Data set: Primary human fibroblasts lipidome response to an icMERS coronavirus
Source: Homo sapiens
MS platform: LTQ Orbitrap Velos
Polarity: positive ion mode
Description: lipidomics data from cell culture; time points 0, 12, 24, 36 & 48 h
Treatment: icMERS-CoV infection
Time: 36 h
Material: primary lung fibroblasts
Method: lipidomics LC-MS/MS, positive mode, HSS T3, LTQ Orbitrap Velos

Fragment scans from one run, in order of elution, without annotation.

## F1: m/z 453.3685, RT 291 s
strong (>30%): 435.3921 210.0895 227.1784
medium (5-30%): 436.4565 226.1838 244.1924 417.4060 418.4439
weak (<5%): 408.2669 208.1370

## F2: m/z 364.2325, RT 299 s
strong (>30%): 346.2903 290.2243 112.9263 301.2400
medium (5-30%): 307.2267 124.9193 283.2204 319.1521 123.1269 167.1035

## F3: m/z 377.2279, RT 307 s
strong (>30%): 359.2378 332.2407 314.0468 342.2839
medium (5-30%): 360.3998 271.1796 209.1234 317.1389 333.0647 255.3225

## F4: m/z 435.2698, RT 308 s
strong (>30%): 389.1753 351.1836
medium (5-30%): 417.2940 390.2446 322.9506 372.3005 375.2101 211.0141 321.0477 325.0731

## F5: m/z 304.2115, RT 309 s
strong (>30%): 259.1728
medium (5-30%): 286.1661 287.2187 241.2572 269.2829 244.2006 216.1558 167.2134 245.1440 223.2101

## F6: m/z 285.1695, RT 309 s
strong (>30%): 239.1638 285.1673 183.0648 151.0753 165.0909 151.1479 267.1581 137.0595 160.9764
medium (5-30%): 175.1484

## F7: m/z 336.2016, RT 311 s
strong (>30%): 140.1432 196.0629
medium (5-30%): 111.9249 278.3237 259.3139

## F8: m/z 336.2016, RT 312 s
strong (>30%): 318.2936 273.0981
medium (5-30%): 262.2589 121.0887 99.0887 140.1455 97.0355 139.1248 221.1991 212.2056

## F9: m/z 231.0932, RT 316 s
strong (>30%): 203.0571 189.1836 213.1491 214.1380 175.0017
medium (5-30%): 157.0914 173.1259 171.1271 185.1286 158.9186

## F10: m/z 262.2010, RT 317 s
strong (>30%): 149.0601 90.0493 240.8529

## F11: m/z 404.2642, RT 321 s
strong (>30%): 387.2495 347.2164 360.2292
medium (5-30%): 345.4055 369.9295 388.1345 299.1959 373.3815 141.0186 304.1936

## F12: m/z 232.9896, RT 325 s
strong (>30%): 187.0740 215.0760 205.0862 171.0403
medium (5-30%): 191.1557 149.0718 134.9991 175.1326 173.1585 110.9589

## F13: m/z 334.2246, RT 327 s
strong (>30%): 316.2794 113.0838 260.1128 289.1416
medium (5-30%): 271.2411 111.0972 245.1496 251.1396 101.0544 288.0685

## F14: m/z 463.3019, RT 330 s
strong (>30%): 446.1601 305.2629 445.1776
medium (5-30%): 418.3973 327.2468 405.2993 403.2447 400.3581 273.2203 343.2936

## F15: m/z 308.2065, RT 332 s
strong (>30%): 291.2401 290.2262 263.2358 101.0389
medium (5-30%): 308.2090 267.0055 248.2067 235.2104 135.1084 176.1787

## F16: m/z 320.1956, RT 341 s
strong (>30%): 99.1253 302.2464 303.1945 157.1073 237.1329 125.1642 138.9878
medium (5-30%): 275.2960 246.2454 115.1088

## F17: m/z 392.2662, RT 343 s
strong (>30%): 292.2210
medium (5-30%): 374.3224 148.9872 329.2787 113.0783 280.2118 375.3106
weak (<5%): 347.1808 150.0515 167.0260

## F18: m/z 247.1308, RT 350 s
strong (>30%): 229.1375 205.1753 189.1469 219.1513
medium (5-30%): 187.1921 201.1450 145.1276 135.1371 215.1837 173.0565

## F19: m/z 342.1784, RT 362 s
strong (>30%): 325.3084 297.2596 279.3224 310.3436 284.2134 254.2130 270.1106 296.2905
medium (5-30%): 324.1988 282.2354

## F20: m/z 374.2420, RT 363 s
strong (>30%): 311.2011 357.2820 329.2534 291.1833 356.2839
medium (5-30%): 358.2280 300.2129 293.2002 290.2617 195.1954

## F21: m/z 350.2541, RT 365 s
strong (>30%): 332.3257 333.3252
medium (5-30%): 266.1915 293.1570 220.1909 248.2391 99.1282 219.1109 138.8288 305.1379

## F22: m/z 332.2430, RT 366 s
strong (>30%): 315.2126 169.1046 314.2292 151.0637
medium (5-30%): 258.2757 287.1365 112.9686 249.1456 123.1002 269.2280

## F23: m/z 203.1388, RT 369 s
strong (>30%): 74.0200 155.0835
medium (5-30%): 140.1126 111.9857 175.1579 161.1879 170.1036 113.0678 185.2247 123.1117

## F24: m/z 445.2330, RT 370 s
strong (>30%): 429.0630
medium (5-30%): 427.2295 329.1032 371.2612 382.3021 239.1690 385.1559 255.0848 399.4189
weak (<5%): 123.0051

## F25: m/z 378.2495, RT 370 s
strong (>30%): 360.2276 292.2017
medium (5-30%): 332.2321
weak (<5%): 277.1546 304.2041 318.1793 102.1272

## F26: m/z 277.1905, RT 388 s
strong (>30%): 259.0938 203.0937 205.0851 221.0939
medium (5-30%): 217.1152 149.0389 231.0882 146.1374 219.1993 245.1237

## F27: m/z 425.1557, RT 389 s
strong (>30%): 408.2645
medium (5-30%): 390.2608 380.2572 407.3075 365.1944 379.3593 351.2686
weak (<5%): 291.2387 406.3432 289.1450

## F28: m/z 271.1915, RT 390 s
strong (>30%): 253.2198 254.2016 197.2268
medium (5-30%): 137.0688 239.1639 235.2859 213.1573 123.1575 211.1822 229.2720

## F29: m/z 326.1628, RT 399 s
strong (>30%): 326.1593 308.2048 243.1680
medium (5-30%): 309.1399 281.2604 251.1039 219.1241 198.1001 267.2125 268.2285

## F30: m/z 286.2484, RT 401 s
strong (>30%): 177.0679
medium (5-30%): 128.9532 282.9044 125.1317 104.0996 101.9243 142.8864
